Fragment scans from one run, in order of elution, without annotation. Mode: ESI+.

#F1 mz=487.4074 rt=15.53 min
95.094 999
121.110 958
163.123 683
173.143 418
199.157 415
137.104 402
109.111 381
107.094 357
147.127 351
119.095 339

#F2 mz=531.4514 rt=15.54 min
531.451 999
125.091 396
69.082 340
91.068 255
123.130 208
135.096 167
167.052 166
197.116 162
57.080 157
83.098 139

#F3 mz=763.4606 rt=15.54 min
447.261 999
501.310 638
79.028 593
407.269 540
322.159 535
571.358 475
269.119 468
447.276 432
499.289 426
251.148 393

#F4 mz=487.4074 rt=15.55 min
121.115 999
121.121 568
133.118 421
107.101 384
311.256 322
117.083 321
123.131 306
99.095 302
145.118 273
211.167 268

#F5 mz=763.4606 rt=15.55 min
79.029 999
447.265 707
407.267 670
162.120 621
445.242 479
223.150 464
501.311 441
571.357 413
539.332 402
79.035 389

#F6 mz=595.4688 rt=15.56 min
199.132 999
85.093 858
98.102 364
85.102 271
243.160 264
595.468 240
242.152 195
57.081 188
241.144 168
225.145 160

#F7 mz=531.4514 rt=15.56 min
531.450 999
67.065 225
109.116 178
125.089 171
137.074 133
55.065 102
81.081 100
107.064 98
135.095 90
69.081 82

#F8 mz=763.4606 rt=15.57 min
293.163 999
447.257 972
541.306 968
263.148 920
435.264 824
365.220 704
138.042 691
501.305 687
149.110 615
335.172 594

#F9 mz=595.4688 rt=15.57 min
199.131 999
85.094 490
243.159 229
595.471 208
199.144 177
141.069 132
242.151 131
199.158 115
85.101 108
71.099 87

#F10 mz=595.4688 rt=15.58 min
199.123 999
85.090 417
243.149 311
98.098 292
225.140 191
199.136 168
241.134 165
243.165 150
242.142 138
57.079 109

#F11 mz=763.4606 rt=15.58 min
447.246 999
263.143 879
559.300 801
263.135 678
501.290 670
261.159 670
377.209 603
457.269 579
202.149 579
290.195 567

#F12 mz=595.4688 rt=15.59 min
199.132 999
85.094 880
241.143 383
243.159 363
595.470 343
98.102 216
549.465 206
199.144 164
84.088 164
83.098 155

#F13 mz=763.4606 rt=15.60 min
447.262 999
435.267 582
335.171 537
501.311 514
79.026 460
267.142 387
489.311 374
331.213 340
617.362 335
56.036 320

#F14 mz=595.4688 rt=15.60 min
199.131 999
85.093 684
199.142 220
98.102 219
243.158 169
198.123 123
199.158 118
241.144 117
595.469 115
97.116 91

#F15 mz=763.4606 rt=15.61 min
447.262 999
207.119 630
154.150 523
501.311 505
571.353 435
139.051 389
559.303 369
335.167 349
489.315 328
423.266 320

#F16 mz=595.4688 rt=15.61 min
199.123 999
85.089 685
243.148 279
98.098 230
199.135 214
242.140 175
169.112 172
241.133 132
199.150 126
125.086 88

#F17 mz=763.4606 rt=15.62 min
447.247 999
239.138 819
571.328 762
223.142 731
207.112 696
541.280 685
331.200 658
651.387 655
155.117 582
501.290 570

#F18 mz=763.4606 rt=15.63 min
447.265 999
571.354 412
559.319 357
447.286 351
515.363 318
561.346 279
435.266 238
263.149 210
271.150 208
573.336 199

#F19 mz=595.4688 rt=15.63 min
85.094 999
199.130 786
225.146 336
243.159 262
595.469 227
71.062 179
71.098 145
85.102 142
173.150 139
301.097 133

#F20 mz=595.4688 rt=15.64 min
199.131 999
85.094 642
199.143 160
141.069 132
98.101 116
85.101 115
243.161 108
97.115 101
113.077 99
169.119 94

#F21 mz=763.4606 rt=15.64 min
447.265 999
319.142 463
389.220 408
571.359 390
559.323 326
501.310 314
335.171 304
159.134 284
375.201 276
319.177 265

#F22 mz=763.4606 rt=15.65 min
559.321 999
447.265 922
271.187 782
151.054 767
136.065 660
571.356 617
211.073 596
273.173 471
138.045 464
350.241 461

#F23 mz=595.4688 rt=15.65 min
199.132 999
98.102 761
85.092 576
243.159 568
155.088 267
113.038 245
218.101 171
71.061 160
199.144 157
98.110 144

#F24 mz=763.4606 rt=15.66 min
501.313 999
447.262 799
571.355 709
223.118 573
138.081 570
263.146 510
365.220 475
431.233 415
487.296 393
167.086 378

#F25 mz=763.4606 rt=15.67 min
263.134 999
447.240 908
559.290 788
79.024 551
475.272 534
261.157 502
571.333 493
301.185 378
683.376 378
485.282 368

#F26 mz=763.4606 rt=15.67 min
447.248 999
559.298 420
571.336 377
279.132 376
529.309 340
183.112 291
541.292 273
75.053 268
263.139 246
108.028 244

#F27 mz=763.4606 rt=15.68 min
447.246 999
625.380 929
79.062 770
559.288 725
588.330 606
418.276 557
308.163 548
671.339 534
449.249 532
503.268 513

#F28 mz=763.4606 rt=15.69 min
447.262 999
447.280 548
207.118 503
217.165 492
255.104 419
331.216 395
349.187 380
389.214 362
605.344 360
156.998 358

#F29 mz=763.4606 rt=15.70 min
93.040 999
447.238 814
435.249 743
241.156 738
501.288 704
487.281 699
79.026 655
619.359 625
683.380 619
571.337 613

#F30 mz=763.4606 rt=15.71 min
447.244 999
683.377 835
571.330 677
601.338 451
445.271 429
207.110 398
423.242 390
257.162 363
457.258 361
253.112 358

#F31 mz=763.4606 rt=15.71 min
559.296 999
263.137 950
447.248 925
449.264 882
459.271 771
541.320 673
423.242 592
327.202 581
559.337 558
273.194 552

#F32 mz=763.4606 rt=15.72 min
571.332 999
405.239 966
559.299 782
349.170 719
207.109 610
319.129 522
194.067 517
571.346 504
447.244 467
541.294 442

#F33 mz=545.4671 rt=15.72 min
125.086 999
95.096 628
167.044 567
55.063 459
109.112 435
111.057 329
85.089 302
277.170 238
204.127 221
109.123 197

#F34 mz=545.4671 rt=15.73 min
125.086 999
85.090 494
91.064 406
95.094 320
69.042 268
527.434 257
191.082 241
149.072 205
85.098 183
125.095 181

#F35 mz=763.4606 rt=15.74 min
387.226 999
571.331 724
152.056 681
559.301 617
221.127 600
445.303 576
447.244 531
347.194 513
57.041 500
171.050 490

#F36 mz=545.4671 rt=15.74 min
125.086 999
85.091 762
149.072 581
123.094 384
125.106 371
95.094 345
85.098 288
83.095 276
385.211 274
107.058 257

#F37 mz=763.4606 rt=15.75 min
559.287 999
303.166 956
263.137 931
331.202 806
461.260 749
487.274 664
487.285 597
389.236 548
375.189 547
501.285 544

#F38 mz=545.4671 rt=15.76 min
125.084 999
85.089 293
57.078 143
151.085 137
125.106 128
401.349 104
55.061 104
93.078 76
125.142 74
155.082 70

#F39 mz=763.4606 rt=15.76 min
571.327 999
53.048 612
501.282 483
193.133 456
529.317 434
247.140 386
263.099 382
659.415 376
263.131 356
211.067 350

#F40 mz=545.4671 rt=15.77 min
125.085 999
85.089 300
151.085 205
125.094 150
163.120 147
153.063 143
71.094 140
109.110 134
57.077 132
179.078 123

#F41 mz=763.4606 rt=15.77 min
487.272 999
447.242 936
55.062 664
529.286 620
291.129 614
447.257 555
683.392 524
461.258 441
253.114 437
611.362 418

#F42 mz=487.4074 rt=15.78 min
107.094 999
109.108 966
123.125 963
147.126 923
121.110 758
145.110 726
81.078 681
149.141 654
95.095 555
149.105 547

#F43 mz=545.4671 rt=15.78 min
125.085 999
71.094 308
57.078 288
125.096 228
85.089 225
401.349 172
131.098 148
125.107 113
159.126 104
127.083 101

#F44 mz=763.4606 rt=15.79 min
253.115 999
447.243 872
501.286 866
571.327 767
333.174 723
559.295 693
109.110 677
95.095 660
211.068 548
267.131 524

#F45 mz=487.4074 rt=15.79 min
67.063 999
107.094 936
145.111 926
133.110 862
185.141 849
187.157 777
55.061 770
105.079 629
171.127 599
183.127 589

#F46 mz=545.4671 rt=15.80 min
125.085 999
85.089 476
125.093 191
69.079 128
85.109 127
83.095 120
125.106 97
107.058 96
135.089 78
109.110 73

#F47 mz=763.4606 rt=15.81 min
447.248 999
221.126 923
625.373 825
501.293 823
391.213 690
407.246 658
695.420 640
595.325 610
497.291 490
571.337 482

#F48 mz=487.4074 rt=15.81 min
107.095 999
133.111 794
105.079 711
135.126 657
131.095 567
111.090 566
145.110 522
187.158 522
69.077 483
225.176 426

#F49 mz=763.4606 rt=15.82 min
447.260 999
571.363 396
487.298 367
499.338 329
559.314 324
211.076 322
363.201 282
489.310 271
461.280 264
279.142 259

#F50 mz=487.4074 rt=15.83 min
107.099 999
105.084 585
95.097 543
199.167 452
151.163 422
119.101 396
145.116 374
197.148 355
279.233 314
85.078 295

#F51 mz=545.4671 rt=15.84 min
125.085 999
85.089 687
126.078 208
125.097 173
163.085 148
151.085 114
83.093 113
125.107 101
95.095 96
415.367 93

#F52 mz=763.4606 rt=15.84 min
447.245 999
571.333 785
445.266 775
183.109 685
375.186 679
503.272 602
375.227 574
331.196 549
559.292 449
448.250 434

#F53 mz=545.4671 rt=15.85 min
125.085 999
85.089 882
153.063 566
123.090 384
98.097 325
487.395 273
97.112 246
132.066 213
97.090 207
143.096 206

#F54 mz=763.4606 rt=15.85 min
571.325 999
501.284 987
331.198 749
487.268 663
335.157 645
447.247 625
473.223 537
559.292 528
135.052 481
138.036 453

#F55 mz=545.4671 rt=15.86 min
545.466 999
125.091 241
69.081 135
85.093 77
175.095 59
125.100 52
97.094 46
109.080 43
153.071 31
195.084 29

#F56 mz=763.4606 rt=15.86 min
447.262 999
198.071 611
263.149 542
111.130 540
387.239 519
501.314 477
571.357 474
294.168 449
683.411 343
571.381 331

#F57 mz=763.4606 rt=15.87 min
447.264 999
387.242 528
571.358 508
619.369 468
501.310 458
207.119 358
423.263 345
301.160 339
529.307 336
529.292 302

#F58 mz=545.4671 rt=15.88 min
125.086 999
83.094 554
109.112 337
125.093 279
69.079 236
85.090 208
183.076 200
57.078 192
135.089 192
161.067 191

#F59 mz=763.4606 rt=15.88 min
447.238 999
435.241 727
118.048 648
424.244 639
151.046 590
392.220 572
475.275 563
319.161 497
423.242 481
241.079 456

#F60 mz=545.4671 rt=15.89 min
125.085 999
85.090 745
99.055 249
57.077 223
191.114 199
361.261 178
125.094 173
85.098 161
126.090 159
70.083 144

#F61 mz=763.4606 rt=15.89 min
447.238 999
335.153 770
517.284 589
279.129 529
557.308 528
417.199 526
629.879 496
695.417 446
555.292 420
349.166 387

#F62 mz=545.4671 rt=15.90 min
545.466 999
125.090 272
85.093 128
57.080 85
69.082 70
163.092 48
83.097 43
125.103 38
527.457 30
251.145 30

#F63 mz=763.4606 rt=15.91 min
447.262 999
571.361 388
111.093 320
683.414 316
487.295 292
446.283 241
233.116 233
349.190 219
435.265 215
267.139 200

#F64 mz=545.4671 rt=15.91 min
125.085 999
85.089 801
545.468 383
167.081 274
219.145 230
151.084 228
125.095 224
121.109 221
149.069 205
140.060 163

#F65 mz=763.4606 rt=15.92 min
377.205 999
293.109 557
447.244 543
279.134 535
501.292 517
347.192 513
571.336 454
293.147 405
512.316 376
319.160 358

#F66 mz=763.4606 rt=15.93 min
447.241 999
571.328 848
501.286 748
683.379 737
491.265 563
225.080 554
585.339 545
461.257 514
243.144 480
447.255 472

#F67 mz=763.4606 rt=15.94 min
541.310 999
559.321 986
501.307 874
625.398 797
509.299 682
55.027 682
447.258 596
571.356 554
653.360 537
461.278 527

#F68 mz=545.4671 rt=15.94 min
545.467 999
125.090 330
85.093 175
97.115 170
97.094 89
526.452 78
152.118 77
98.103 68
191.160 64
70.081 63

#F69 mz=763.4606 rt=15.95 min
571.334 999
294.159 686
220.118 606
234.132 584
541.284 569
347.189 551
138.039 536
447.249 495
251.138 465
211.069 440

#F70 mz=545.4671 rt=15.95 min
125.085 999
545.470 479
85.089 346
70.078 290
57.078 269
55.062 232
151.085 211
125.094 133
267.169 124
93.079 110

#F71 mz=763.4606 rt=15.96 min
253.111 999
559.295 980
571.334 961
118.048 728
559.336 537
539.303 500
605.339 493
294.227 486
585.351 474
379.183 459

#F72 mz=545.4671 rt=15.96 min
125.086 999
545.467 556
85.090 425
125.095 256
125.071 176
124.082 163
85.098 157
191.155 141
413.228 136
179.083 133

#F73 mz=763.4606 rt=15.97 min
447.247 999
235.141 655
571.331 642
559.298 521
183.109 459
461.261 433
79.024 424
323.159 414
241.151 401
335.153 358

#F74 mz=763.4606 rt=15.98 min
447.264 999
315.215 627
487.301 493
391.237 429
135.057 422
253.124 397
613.363 387
461.276 345
279.140 329
350.191 321

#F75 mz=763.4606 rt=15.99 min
447.245 999
435.242 667
445.258 630
571.330 579
605.340 579
339.182 523
266.124 439
475.277 419
637.367 417
695.417 386

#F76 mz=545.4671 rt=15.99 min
545.465 999
125.085 830
85.112 524
91.064 404
201.132 299
163.084 236
280.154 208
125.107 131
91.081 94
201.099 72

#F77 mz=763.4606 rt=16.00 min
571.351 999
447.261 603
263.149 539
335.172 520
363.200 458
499.334 428
597.375 382
571.372 371
541.304 357
572.355 356

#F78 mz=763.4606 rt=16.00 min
417.202 999
571.328 786
543.297 692
175.048 585
487.268 557
249.123 522
463.237 483
501.291 468
433.266 439
187.156 420

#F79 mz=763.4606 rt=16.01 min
447.265 999
445.287 970
461.281 856
253.124 834
435.263 781
335.175 675
459.261 647
571.354 581
421.244 566
351.207 558

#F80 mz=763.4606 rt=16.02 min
487.294 999
559.331 902
235.152 845
139.051 771
307.175 739
435.266 728
445.319 658
491.292 639
447.257 619
125.033 553

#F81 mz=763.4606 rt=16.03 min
571.336 999
387.225 809
625.378 701
487.271 645
423.244 628
349.169 595
138.037 568
559.289 559
366.176 548
581.310 545

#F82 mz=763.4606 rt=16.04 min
559.296 999
457.263 893
461.258 848
587.324 685
474.271 679
139.046 663
571.327 626
435.247 599
513.296 597
599.331 521

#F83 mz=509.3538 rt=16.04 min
105.080 999
385.245 843
353.739 342
467.916 227
385.279 225
385.264 144
207.080 131
284.780 108
105.105 105
98.074 96

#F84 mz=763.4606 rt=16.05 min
571.353 999
461.275 897
501.311 859
447.261 850
505.306 846
303.182 812
487.297 797
605.361 736
553.343 696
191.085 670

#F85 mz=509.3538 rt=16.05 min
385.260 999
385.279 255
509.353 197
385.300 84
206.055 72
385.320 46
388.446 35
389.665 33
395.081 33
206.070 24

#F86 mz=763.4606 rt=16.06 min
447.236 999
111.088 892
487.276 844
527.305 763
295.164 691
417.211 680
279.132 673
261.121 618
263.139 602
207.111 549

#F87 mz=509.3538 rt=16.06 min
385.243 999
385.262 329
325.186 309
81.078 215
107.095 178
385.279 149
389.248 135
107.106 82
509.351 68
386.242 61

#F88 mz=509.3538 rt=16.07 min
385.244 999
385.262 162
385.283 99
283.175 96
386.248 76
385.300 55
271.289 50
336.804 44
348.880 26
385.330 22

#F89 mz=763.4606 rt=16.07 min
571.330 999
107.094 758
447.240 683
295.162 659
268.140 622
487.276 621
301.147 576
137.031 531
133.110 525
559.291 507

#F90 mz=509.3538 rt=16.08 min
385.243 999
509.348 144
385.269 131
107.096 112
385.279 106
385.294 63
121.109 47
331.384 40
385.329 31
386.128 29

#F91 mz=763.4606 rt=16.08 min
387.222 999
415.902 972
185.128 865
683.386 763
487.275 683
515.304 676
559.293 650
331.196 583
149.068 576
423.241 576

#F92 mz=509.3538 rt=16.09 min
385.261 999
509.355 817
385.276 513
107.099 285
125.113 247
494.694 154
385.305 136
320.655 124
385.662 83
494.709 72

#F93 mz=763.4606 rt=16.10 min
435.260 999
207.118 812
487.298 767
541.358 765
569.367 742
263.149 737
349.195 652
683.414 611
121.117 598
223.114 598

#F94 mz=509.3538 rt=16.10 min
385.259 999
509.351 694
105.048 413
385.275 327
385.243 185
337.233 160
385.294 129
107.099 127
96.982 90
337.248 88

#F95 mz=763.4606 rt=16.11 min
487.294 999
263.148 921
294.171 746
541.306 734
491.291 697
207.115 629
491.309 611
589.370 548
461.276 529
139.053 514

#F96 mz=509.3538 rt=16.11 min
385.261 999
509.356 247
385.280 217
385.300 183
395.278 79
385.313 77
369.266 66
356.117 65
385.705 43
385.350 34

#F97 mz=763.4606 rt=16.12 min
611.377 999
210.072 973
211.078 927
501.312 905
527.367 850
279.144 820
473.320 750
587.349 740
349.186 736
571.359 654

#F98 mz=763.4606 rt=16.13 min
501.310 999
381.176 811
473.276 619
611.385 598
79.029 588
559.317 560
301.163 544
487.293 527
357.191 514
389.220 497

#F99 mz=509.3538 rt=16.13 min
385.261 999
79.067 395
385.277 322
385.296 216
239.164 117
509.349 109
347.401 91
233.068 82
77.019 55
327.279 53

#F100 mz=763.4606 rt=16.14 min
81.045 999
487.292 863
375.206 798
109.114 797
235.153 610
138.044 594
335.175 568
501.313 556
695.449 556
461.279 490

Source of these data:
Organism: Euphorbia pithyusa ssp. cupanii
Acquired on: 6520 Quadrupole Time-of-Flight LC/MS
Preparation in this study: Extract of aerial parts and chromatographic fractions analysed by untargeted LC-MS/MS on an Agilent 6520 Q-TOF.
Material: aerial parts
Data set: Euphorbia pithyusa ssp. cupanii (plant) extract and fractions
